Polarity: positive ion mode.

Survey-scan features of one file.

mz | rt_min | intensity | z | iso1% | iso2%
297.244 | 10.01 | 3.7e1 | - | - | -
337.239 | 10.03 | 5.5e1 | - | - | -
346.297 | 10.04 | 1.2e2 | - | - | -
191.181 | 10.04 | 7.4e1 | 1 | 19 | -
171.994 | 10.04 | 3.4e1 | - | - | -
111.984 | 10.05 | 3.2e1 | - | - | -
135.118 | 10.05 | 5.7e1 | 1 | 17 | -
151.952 | 10.11 | 4.4e1 | - | - | -
139.989 | 10.11 | 3.7e1 | - | - | -
341.269 | 10.11 | 4.1e1 | - | - | -
390.324 | 10.12 | 8.8e1 | 1 | 37 | -
376.304 | 10.13 | 5.0e1 | - | - | -
381.262 | 10.16 | 5.9e1 | - | - | -
297.247 | 10.16 | 3.9e1 | - | - | -
153.953 | 10.17 | 3.5e1 | - | - | -
376.309 | 10.20 | 5.3e1 | - | - | -
184.983 | 10.21 | 3.2e1 | - | - | -
115.969 | 10.25 | 3.4e1 | - | - | -
139.988 | 10.27 | 3.0e1 | - | - | -
135.120 | 10.27 | 4.3e1 | - | - | -
154.992 | 10.28 | 4.4e1 | - | - | -
381.263 | 10.30 | 4.3e1 | - | - | -
169.975 | 10.31 | 3.1e1 | - | - | -
151.954 | 10.33 | 4.6e1 | - | - | -
354.287 | 10.34 | 6.0e1 | - | - | -
135.118 | 10.35 | 5.2e1 | - | - | -
153.956 | 10.35 | 3.3e1 | - | - | -
346.298 | 10.37 | 7.5e1 | - | - | -
141.962 | 10.37 | 6.1e1 | - | - | -
121.960 | 10.39 | 3.7e1 | - | - | -
151.952 | 10.40 | 3.8e1 | - | - | -
115.967 | 10.41 | 3.2e1 | - | - | -
381.268 | 10.43 | 4.2e1 | - | - | -
153.955 | 10.43 | 3.3e1 | - | - | -
111.984 | 10.47 | 3.5e1 | - | - | -
171.993 | 10.48 | 3.3e1 | - | - | -
184.986 | 10.51 | 3.5e1 | - | - | -
139.990 | 10.54 | 4.7e1 | - | - | -
186.961 | 10.57 | 7.2e1 | - | - | -
151.953 | 10.57 | 3.9e1 | - | - | -
354.288 | 10.60 | 6.1e1 | - | - | -
390.327 | 10.60 | 5.0e1 | - | - | -
186.961 | 10.61 | 7.6e1 | - | - | -
368.301 | 10.61 | 3.0e1 | - | - | -
151.956 | 10.63 | 3.8e1 | - | - | -
153.951 | 10.70 | 3.1e1 | - | - | -
182.970 | 10.71 | 4.4e1 | - | - | -
153.955 | 10.73 | 3.3e1 | - | - | -
121.961 | 10.74 | 3.3e1 | - | - | -
141.960 | 10.75 | 5.7e1 | - | - | -
149.956 | 10.80 | 6.5e1 | - | - | -
151.952 | 10.80 | 4.5e1 | - | - | -
354.283 | 10.82 | 6.6e1 | - | - | -
182.963 | 10.83 | 3.3e1 | - | - | -
130.967 | 10.86 | 5.8e1 | - | - | -
149.954 | 10.87 | 8.0e1 | - | - | -
154.985 | 10.87 | 3.8e1 | - | - | -
139.989 | 10.94 | 5.1e1 | - | - | -
153.954 | 10.95 | 4.3e1 | - | - | -
186.961 | 10.96 | 8.3e1 | - | - | -
184.990 | 11.04 | 3.4e1 | - | - | -
151.953 | 11.10 | 5.0e1 | - | - | -
143.962 | 11.16 | 3.1e1 | - | - | -
128.953 | 11.20 | 4.5e1 | - | - | -
154.991 | 11.26 | 3.5e1 | - | - | -
115.967 | 11.26 | 3.2e1 | - | - | -
153.951 | 11.31 | 3.4e1 | - | - | -
151.951 | 11.37 | 3.9e1 | - | - | -
184.985 | 11.38 | 4.4e1 | - | - | -
139.989 | 11.39 | 5.5e1 | - | - | -
154.992 | 11.40 | 4.1e1 | - | - | -
153.955 | 11.42 | 3.7e1 | - | - | -
335.279 | 11.47 | 3.1e1 | - | - | -
128.953 | 11.53 | 4.1e1 | - | - | -
141.961 | 11.54 | 5.2e1 | - | - | -
153.956 | 11.54 | 3.2e1 | - | - | -
130.010 | 11.57 | 6.7e1 | - | - | -
186.964 | 11.59 | 6.4e1 | - | - | -
335.283 | 11.59 | 3.4e1 | - | - | -
151.953 | 11.67 | 5.2e1 | - | - | -
184.985 | 11.68 | 4.1e1 | - | - | -
128.956 | 11.69 | 3.6e1 | - | - | -
528.410 | 11.71 | 5.2e1 | - | - | -
572.438 | 11.75 | 5.2e1 | - | - | -
616.463 | 11.75 | 3.0e1 | - | - | -
529.424 | 11.75 | 3.0e1 | - | - | -
151.951 | 11.76 | 5.2e1 | - | - | -
186.965 | 11.78 | 6.1e1 | - | - | -
379.312 | 11.78 | 3.2e1 | - | - | -
141.962 | 11.79 | 5.4e1 | - | - | -
128.952 | 11.79 | 3.4e1 | - | - | -
498.398 | 11.81 | 5.1e1 | - | - | -
101.071 | 11.81 | 3.4e1 | - | - | -
143.962 | 11.83 | 3.4e1 | - | - | -
542.425 | 11.84 | 3.4e1 | - | - | -
128.954 | 11.86 | 3.8e1 | - | - | -
485.393 | 11.86 | 3.3e1 | - | - | -
529.415 | 11.86 | 3.3e1 | - | - | -
616.474 | 11.87 | 4.1e1 | - | - | -
158.001 | 11.89 | 7.9e1 | - | - | -
130.009 | 11.91 | 5.1e1 | - | - | -
485.388 | 11.91 | 3.4e1 | - | - | -
366.321 | 11.91 | 4.5e1 | - | - | -
335.283 | 11.93 | 6.2e1 | - | - | -
423.334 | 11.93 | 3.2e1 | - | - | -
151.953 | 11.97 | 5.5e1 | - | - | -
485.397 | 11.97 | 3.6e1 | - | - | -
128.952 | 11.97 | 3.1e1 | - | - | -
186.964 | 11.98 | 6.6e1 | - | - | -
485.387 | 12.01 | 3.6e1 | - | - | -
121.961 | 12.03 | 3.3e1 | - | - | -
141.963 | 12.07 | 6.0e1 | - | - | -
498.402 | 12.09 | 6.9e1 | - | - | -
113.966 | 12.10 | 5.6e1 | - | - | -
660.500 | 12.10 | 3.2e1 | - | - | -
184.985 | 12.12 | 5.3e1 | - | - | -
366.324 | 12.13 | 5.0e1 | - | - | -
485.395 | 12.13 | 4.0e1 | - | - | -
130.010 | 12.14 | 4.8e1 | - | - | -
104.507 | 12.14 | 3.7e1 | - | - | -
441.361 | 12.14 | 3.6e1 | - | - | -
572.442 | 12.15 | 8.1e1 | - | - | -
143.963 | 12.15 | 3.7e1 | - | - | -
529.422 | 12.16 | 4.8e1 | - | - | -
616.465 | 12.17 | 6.0e1 | - | - | -
542.432 | 12.18 | 4.7e1 | - | - | -
130.966 | 12.19 | 3.8e1 | - | - | -
277.182 | 12.19 | 3.2e1 | - | - | -
498.410 | 12.19 | 7.3e1 | - | - | -
528.409 | 12.22 | 1.3e2 | - | - | -
572.445 | 12.23 | 1.0e2 | 1 | 34 | -
528.416 | 12.24 | 1.2e2 | - | - | -
379.310 | 12.24 | 6.3e1 | - | - | -
467.361 | 12.24 | 3.4e1 | - | - | -
484.388 | 12.25 | 1.5e2 | - | - | -
498.403 | 12.26 | 6.9e1 | - | - | -
512.410 | 12.26 | 3.0e1 | - | - | -
401.291 | 12.27 | 4.2e1 | - | - | -
445.321 | 12.27 | 3.8e1 | - | - | -
556.437 | 12.27 | 3.6e1 | - | - | -
128.954 | 12.27 | 3.5e1 | - | - | -
454.376 | 12.28 | 8.8e1 | 1 | 30 | -
186.965 | 12.28 | 4.9e1 | - | - | -
440.360 | 12.29 | 1.4e2 | 1 | 28 | -
396.335 | 12.29 | 7.6e1 | - | - | -
423.334 | 12.29 | 5.7e1 | - | - | -
410.347 | 12.30 | 7.9e1 | - | - | -
379.306 | 12.30 | 6.8e1 | - | - | -
335.282 | 12.30 | 6.8e1 | - | - | -
485.388 | 12.30 | 4.9e1 | - | - | -
467.369 | 12.30 | 3.2e1 | - | - | -
366.324 | 12.31 | 5.6e1 | - | - | -
380.330 | 12.31 | 4.6e1 | - | - | -
600.483 | 12.33 | 3.1e1 | - | - | -
140.999 | 12.34 | 3.2e1 | - | - | -
277.183 | 12.35 | 3.7e1 | - | - | -
542.433 | 12.35 | 3.5e1 | - | - | -
149.955 | 12.35 | 9.1e1 | - | - | -
357.263 | 12.35 | 3.1e1 | - | - | -
335.286 | 12.39 | 5.1e1 | - | - | -
556.446 | 12.40 | 4.1e1 | - | - | -
190.983 | 12.40 | 3.0e1 | - | - | -
182.963 | 12.41 | 5.0e1 | - | - | -
223.990 | 12.41 | 3.0e1 | - | - | -
396.346 | 12.44 | 4.2e1 | - | - | -
158.964 | 12.45 | 7.5e1 | - | - | -
279.160 | 12.46 | 3.3e1 | - | - | -
572.449 | 12.49 | 4.4e1 | - | - | -
335.280 | 12.50 | 4.1e1 | - | - | -
600.472 | 12.50 | 3.5e1 | - | - | -
440.365 | 12.52 | 5.5e1 | - | - | -
141.924 | 12.52 | 3.2e1 | - | - | -
468.390 | 12.53 | 3.9e1 | - | - | -
143.961 | 12.53 | 3.8e1 | - | - | -
379.312 | 12.54 | 3.0e1 | - | - | -
556.439 | 12.57 | 5.3e1 | - | - | -
141.962 | 12.57 | 5.1e1 | - | - | -
279.165 | 12.57 | 3.8e1 | - | - | -
440.359 | 12.58 | 6.1e1 | - | - | -
140.996 | 12.58 | 4.0e1 | - | - | -
542.435 | 12.58 | 3.9e1 | - | - | -
600.479 | 12.58 | 3.5e1 | - | - | -
454.372 | 12.59 | 3.2e1 | - | - | -
151.955 | 12.60 | 5.5e1 | - | - | -
424.355 | 12.60 | 3.1e1 | - | - | -
184.987 | 12.62 | 6.6e1 | - | - | -
556.446 | 12.62 | 4.9e1 | - | - | -
484.393 | 12.63 | 6.3e1 | - | - | -
182.960 | 12.63 | 4.2e1 | - | - | -
454.382 | 12.65 | 3.9e1 | - | - | -
572.437 | 12.67 | 3.6e1 | - | - | -
223.992 | 12.68 | 3.1e1 | - | - | -
600.476 | 12.68 | 4.5e1 | - | - | -
512.417 | 12.69 | 5.2e1 | - | - | -
468.385 | 12.70 | 5.3e1 | - | - | -
379.308 | 12.70 | 3.0e1 | - | - | -
528.416 | 12.71 | 5.1e1 | - | - | -
121.961 | 12.71 | 3.7e1 | - | - | -
190.980 | 12.71 | 3.0e1 | - | - | -
158.004 | 12.73 | 7.3e1 | - | - | -
